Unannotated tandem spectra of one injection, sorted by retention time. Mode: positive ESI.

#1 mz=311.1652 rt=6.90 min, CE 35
Weak, up to 10%: 74.9768 / 75.0259 / 93.0365 / 95.0853 / 136.0622 / 231.1207 / 251.1248 / 293.1564 / 293.1936 | Strong, over 30%: 311.1655

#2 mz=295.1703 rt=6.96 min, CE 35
Weak, up to 10%: 75.0260 / 81.9550 / 205.0459 / 239.7863 / 246.0947 | Strong, over 30%: 295.1705

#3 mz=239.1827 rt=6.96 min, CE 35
Weak, up to 10%: 55.0542 / 77.0417 / 81.0698 / 116.0526 / 129.0730 / 133.0680 | Medium, 10 to 30%: 115.0573 / 239.1830 | Strong, over 30%: 75.0260 / 93.0366

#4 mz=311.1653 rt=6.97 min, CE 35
Weak, up to 10%: 75.0260 / 93.0364 / 95.0853 / 105.0699 / 123.0410 / 136.0620 / 275.1831 / 293.1559 / 293.1925 | Strong, over 30%: 311.1655

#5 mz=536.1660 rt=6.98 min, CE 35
Weak, up to 10%: 91.0572 / 519.1397 | Medium, 10 to 30%: 73.0466 / 149.0448 / 167.0554 / 344.9768 / 415.0376 | Strong, over 30%: 281.0514 / 299.0622 / 503.1088

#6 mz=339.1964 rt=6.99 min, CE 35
Weak, up to 10%: 106.0731 / 125.0213 / 178.8365 / 209.0782 / 237.8706 / 293.1548 / 296.7410 / 309.1861 | Strong, over 30%: 339.1966

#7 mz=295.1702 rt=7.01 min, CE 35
Weak, up to 10%: 75.0259 / 80.9477 / 93.0364 / 115.9131 / 132.1093 / 139.0350 | Strong, over 30%: 295.1704

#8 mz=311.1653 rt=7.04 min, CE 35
Weak, up to 10%: 75.0258 / 93.0364 / 93.0697 / 117.0698 / 136.0618 / 235.9185 / 275.2006 / 292.2297 / 293.1938 | Strong, over 30%: 311.1653

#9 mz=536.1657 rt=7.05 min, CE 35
Weak, up to 10%: 91.0572 / 519.1389 | Medium, 10 to 30%: 73.0466 / 149.0448 / 167.0552 / 344.9769 / 415.0370 / 503.1087 | Strong, over 30%: 281.0514 / 299.0621

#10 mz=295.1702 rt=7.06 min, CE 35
Weak, up to 10%: 66.0367 / 75.0260 / 90.9766 / 93.0366 / 119.0852 | Strong, over 30%: 295.1703

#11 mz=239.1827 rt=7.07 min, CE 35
Weak, up to 10%: 55.0542 / 81.0699 / 119.0523 / 129.0731 / 133.0678 | Medium, 10 to 30%: 115.0574 / 116.0526 / 239.1831 | Strong, over 30%: 75.0260 / 93.0366

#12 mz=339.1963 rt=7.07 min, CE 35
Weak, up to 10%: 63.0406 / 95.0856 / 106.0735 / 123.0738 / 123.1614 / 275.0991 / 293.1551 / 306.3052 / 309.1863 | Strong, over 30%: 339.1967

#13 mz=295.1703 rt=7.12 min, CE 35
Weak, up to 10%: 66.0644 / 75.0259 / 90.9769 / 93.0364 / 191.7875 / 218.7541 | Strong, over 30%: 295.1704

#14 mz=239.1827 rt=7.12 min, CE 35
Weak, up to 10%: 55.0542 / 81.0697 / 129.0729 / 133.0679 / 157.1043 | Medium, 10 to 30%: 115.0573 / 116.0525 / 239.1829 | Strong, over 30%: 75.0260 / 93.0365

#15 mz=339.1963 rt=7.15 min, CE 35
Weak, up to 10%: 75.0259 / 93.0364 / 96.9885 / 185.8825 / 214.8131 / 293.1547 | Strong, over 30%: 339.1967

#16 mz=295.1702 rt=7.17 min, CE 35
Weak, up to 10%: 93.0365 / 120.9212 / 122.0297 / 220.1132 / 235.9261 / 277.1616 | Strong, over 30%: 295.1703

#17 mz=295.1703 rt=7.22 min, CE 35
Weak, up to 10%: 86.9441 / 88.0153 / 93.0364 / 100.1203 / 107.0856 / 242.0608 | Strong, over 30%: 295.1704

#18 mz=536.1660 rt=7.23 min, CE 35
Weak, up to 10%: 73.0467 / 283.0302 / 359.0285 | Medium, 10 to 30%: 149.0449 / 167.0553 / 344.9767 / 415.0375 / 503.1079 | Strong, over 30%: 281.0513 / 299.0621

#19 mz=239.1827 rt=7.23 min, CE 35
Weak, up to 10%: 55.0542 / 81.0698 / 129.0730 / 133.0680 / 143.0889 | Medium, 10 to 30%: 115.0573 / 116.0526 / 239.1831 | Strong, over 30%: 75.0260 / 93.0366

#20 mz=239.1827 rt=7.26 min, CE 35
Weak, up to 10%: 55.0542 / 77.0229 / 93.0699 / 95.0334 / 115.0574 / 116.0526 / 119.0521 / 213.1674 | Strong, over 30%: 75.0260 / 93.0366

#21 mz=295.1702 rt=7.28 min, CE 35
Weak, up to 10%: 75.0260 / 78.0247 / 123.0806 / 164.7988 / 170.0695 / 181.0671 / 253.2413 | Strong, over 30%: 295.1703

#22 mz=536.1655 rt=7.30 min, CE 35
Weak, up to 10%: 73.0467 / 91.0572 / 536.1662 | Medium, 10 to 30%: 149.0449 / 167.0553 / 344.9767 / 415.0374 / 503.1081 | Strong, over 30%: 281.0514 / 299.0622

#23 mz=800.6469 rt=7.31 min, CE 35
Weak, up to 10%: 87.0900 / 102.1088 / 117.1280 / 371.3390 / 458.4636 / 611.6336 / 612.5707 | Medium, 10 to 30%: 184.0733 / 189.0902 | Strong, over 30%: 612.6281

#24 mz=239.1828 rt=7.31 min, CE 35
Weak, up to 10%: 55.0541 / 81.0697 / 116.0525 / 129.0730 / 133.0678 / 157.1043 | Medium, 10 to 30%: 115.0572 / 239.1830 | Strong, over 30%: 75.0260 / 93.0365

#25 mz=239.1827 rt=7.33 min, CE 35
Weak, up to 10%: 59.0311 / 77.0229 / 81.0699 / 95.0335 / 115.0573 / 116.0527 / 129.0731 / 213.1674 | Strong, over 30%: 75.0261 / 93.0366

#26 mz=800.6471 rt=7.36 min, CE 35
Weak, up to 10%: 87.0899 / 102.1089 / 104.1246 / 117.1279 / 332.3364 / 371.3397 / 612.5709 | Medium, 10 to 30%: 184.0735 / 189.0901 | Strong, over 30%: 612.6281

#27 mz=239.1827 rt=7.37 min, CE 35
Weak, up to 10%: 55.0541 / 81.0697 / 95.0854 / 129.0730 / 133.0679 | Medium, 10 to 30%: 115.0573 / 116.0525 / 239.1831 | Strong, over 30%: 75.0260 / 93.0365

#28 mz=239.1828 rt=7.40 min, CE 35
Weak, up to 10%: 77.0228 / 77.0417 / 81.0699 / 95.0334 / 95.0855 / 115.0573 / 116.0527 / 213.1672 | Strong, over 30%: 75.0260 / 93.0366

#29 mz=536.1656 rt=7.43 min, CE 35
Weak, up to 10%: 283.0311 / 359.0289 | Medium, 10 to 30%: 73.0466 / 167.0553 / 344.9770 / 415.0372 / 503.1086 | Strong, over 30%: 149.0449 / 281.0515 / 299.0622

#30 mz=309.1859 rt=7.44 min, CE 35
Weak, up to 10%: 88.9955 / 136.0619 / 139.9823 / 291.1943 / 297.8250 | Medium, 10 to 30%: 123.0806 | Strong, over 30%: 309.1862

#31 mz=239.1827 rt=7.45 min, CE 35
Weak, up to 10%: 55.0541 / 81.0697 / 95.0854 / 129.0729 / 133.0678 | Medium, 10 to 30%: 115.0572 / 116.0525 / 239.1829 | Strong, over 30%: 75.0259 / 93.0365

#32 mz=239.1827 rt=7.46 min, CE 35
Weak, up to 10%: 59.0311 / 77.0228 / 95.0334 / 95.0854 / 115.0572 / 116.0525 / 129.0730 / 213.1668 | Strong, over 30%: 75.0260 / 93.0365

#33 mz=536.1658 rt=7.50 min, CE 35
Weak, up to 10%: 91.0572 | Medium, 10 to 30%: 73.0466 / 167.0553 / 344.9769 / 359.0285 / 415.0375 / 503.1084 | Strong, over 30%: 149.0448 / 281.0512 / 299.0621

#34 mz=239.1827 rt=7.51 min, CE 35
Weak, up to 10%: 55.0541 / 81.0696 / 127.0572 / 129.0728 / 133.0677 | Medium, 10 to 30%: 115.0571 / 116.0524 / 239.1828 | Strong, over 30%: 75.0259 / 93.0364

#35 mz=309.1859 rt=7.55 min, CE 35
Weak, up to 10%: 61.0046 / 114.0415 / 137.0960 / 158.9630 / 180.2286 / 189.9460 | Strong, over 30%: 309.1864

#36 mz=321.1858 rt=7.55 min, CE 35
Weak, up to 10%: 101.0200 / 200.9320 / 256.8410 / 260.7092 / 263.1439 / 299.0624 | Strong, over 30%: 321.1861

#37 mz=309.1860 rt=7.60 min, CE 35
Weak, up to 10%: 79.0542 / 79.9210 / 98.8952 / 123.0804 / 136.0618 / 286.0295 / 291.1962 | Strong, over 30%: 309.1862

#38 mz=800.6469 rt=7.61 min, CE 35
Weak, up to 10%: 87.0898 / 102.1088 / 117.1277 / 132.1470 / 332.3379 / 371.3392 | Medium, 10 to 30%: 184.0733 / 189.0901 | Strong, over 30%: 612.6280

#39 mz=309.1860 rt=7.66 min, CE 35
Weak, up to 10%: 123.0808 / 270.2786 / 291.1943 | Strong, over 30%: 309.1862

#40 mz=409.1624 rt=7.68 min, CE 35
Weak, up to 10%: 289.1049 | Strong, over 30%: 409.1626

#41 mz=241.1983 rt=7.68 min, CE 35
Weak, up to 10%: 59.0310 / 95.0335 / 95.0854 / 115.0572 / 116.0525 / 119.0523 / 213.1670 | Strong, over 30%: 75.0260 / 93.0365 / 241.1986

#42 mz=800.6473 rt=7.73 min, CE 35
Weak, up to 10%: 87.0899 / 102.1089 / 117.1279 / 124.9996 / 132.1467 / 332.3376 / 371.3398 | Medium, 10 to 30%: 189.0901 | Strong, over 30%: 184.0735 / 612.6279

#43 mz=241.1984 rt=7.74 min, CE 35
Weak, up to 10%: 59.0310 / 77.0415 / 115.0572 / 116.0525 / 213.1669 | Strong, over 30%: 75.0260 / 93.0365 / 241.1986

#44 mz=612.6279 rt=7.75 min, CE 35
Weak, up to 10%: 76.1024 / 85.0742 / 117.1278 / 132.1467 / 255.2911 / 281.2974 / 357.0688 | Medium, 10 to 30%: 87.0898 / 102.1088 | Strong, over 30%: 612.6281

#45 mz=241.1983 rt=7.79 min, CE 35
Weak, up to 10%: 77.0415 / 81.0697 / 95.0854 / 115.0572 / 116.0524 / 213.1671 / 223.1887 | Strong, over 30%: 75.0259 / 93.0365 / 241.1987

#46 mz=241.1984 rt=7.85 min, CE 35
Weak, up to 10%: 59.0311 / 95.0854 / 115.0573 / 116.0525 / 213.1671 | Strong, over 30%: 75.0260 / 93.0365 / 241.1986

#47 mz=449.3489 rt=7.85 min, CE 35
Weak, up to 10%: 376.2596 | Medium, 10 to 30%: 449.3490 | Strong, over 30%: 74.0963

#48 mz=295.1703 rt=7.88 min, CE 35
Weak, up to 10%: 75.0258 / 81.0696 / 90.9766 / 93.0364 / 131.9726 / 133.0649 / 214.9574 / 276.1587 / 277.1993 | Strong, over 30%: 295.1702

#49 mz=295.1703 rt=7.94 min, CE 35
Weak, up to 10%: 75.0260 / 90.9766 / 93.0365 / 93.0698 / 95.0853 / 102.0776 / 107.0856 / 123.0803 / 277.2165 | Strong, over 30%: 295.1705

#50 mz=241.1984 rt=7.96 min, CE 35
Weak, up to 10%: 59.0310 / 77.0416 / 115.0572 / 116.0525 / 119.0523 / 129.0729 / 213.1670 | Strong, over 30%: 75.0259 / 93.0365 / 241.1984

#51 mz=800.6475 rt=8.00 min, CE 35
Weak, up to 10%: 86.0964 / 87.0901 / 102.1090 / 117.1281 / 125.0001 / 332.3375 / 371.3399 | Strong, over 30%: 184.0736 / 189.0903 / 612.6280

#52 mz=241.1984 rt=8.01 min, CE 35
Weak, up to 10%: 77.0415 / 115.0572 / 119.0522 / 213.1669 | Medium, 10 to 30%: 116.0524 | Strong, over 30%: 75.0259 / 93.0365 / 241.1985

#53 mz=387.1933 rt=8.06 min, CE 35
Weak, up to 10%: 71.0491 / 101.0597 / 147.1170 / 227.0470 / 231.0784 | Medium, 10 to 30%: 83.0491 / 275.0681 / 387.1932 | Strong, over 30%: 175.0156 / 331.1307

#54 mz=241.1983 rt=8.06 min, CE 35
Weak, up to 10%: 59.0311 / 77.0416 / 115.0573 / 116.0526 / 213.1670 / 223.1877 | Strong, over 30%: 75.0260 / 93.0365 / 241.1986

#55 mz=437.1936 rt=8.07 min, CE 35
Weak, up to 10%: 303.1205 | Strong, over 30%: 437.1939

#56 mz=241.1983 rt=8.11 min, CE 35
Weak, up to 10%: 59.0310 / 77.0416 / 115.0573 / 116.0525 / 119.0523 / 213.1673 | Strong, over 30%: 75.0260 / 93.0365 / 241.1987

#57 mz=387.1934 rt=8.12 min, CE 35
Weak, up to 10%: 71.0491 / 83.0491 / 101.0598 / 184.0737 / 227.0475 / 231.0787 | Medium, 10 to 30%: 275.0685 | Strong, over 30%: 175.0157 / 331.1312 / 387.1938

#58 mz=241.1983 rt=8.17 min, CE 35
Weak, up to 10%: 77.0416 / 115.0572 / 213.1671 | Medium, 10 to 30%: 116.0525 | Strong, over 30%: 75.0259 / 93.0365 / 241.1986

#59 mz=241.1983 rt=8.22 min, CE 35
Weak, up to 10%: 77.0416 / 115.0573 / 213.1671 | Medium, 10 to 30%: 116.0525 | Strong, over 30%: 75.0260 / 93.0365 / 241.1987

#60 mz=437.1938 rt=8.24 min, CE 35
Weak, up to 10%: 303.1207 | Strong, over 30%: 437.1939

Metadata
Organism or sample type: Homo sapiens
Instrument: Thermo Orbitrap Fusion Lumos Tribrid
Study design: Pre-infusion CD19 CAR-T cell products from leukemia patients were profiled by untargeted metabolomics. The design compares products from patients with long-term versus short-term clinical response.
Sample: material: pre-infusion CD19 CAR-T cells; method: reversed-phase positive mode; clinical group: leukemia; outcome: Short term responders; sample source: CAR-T cells
Project: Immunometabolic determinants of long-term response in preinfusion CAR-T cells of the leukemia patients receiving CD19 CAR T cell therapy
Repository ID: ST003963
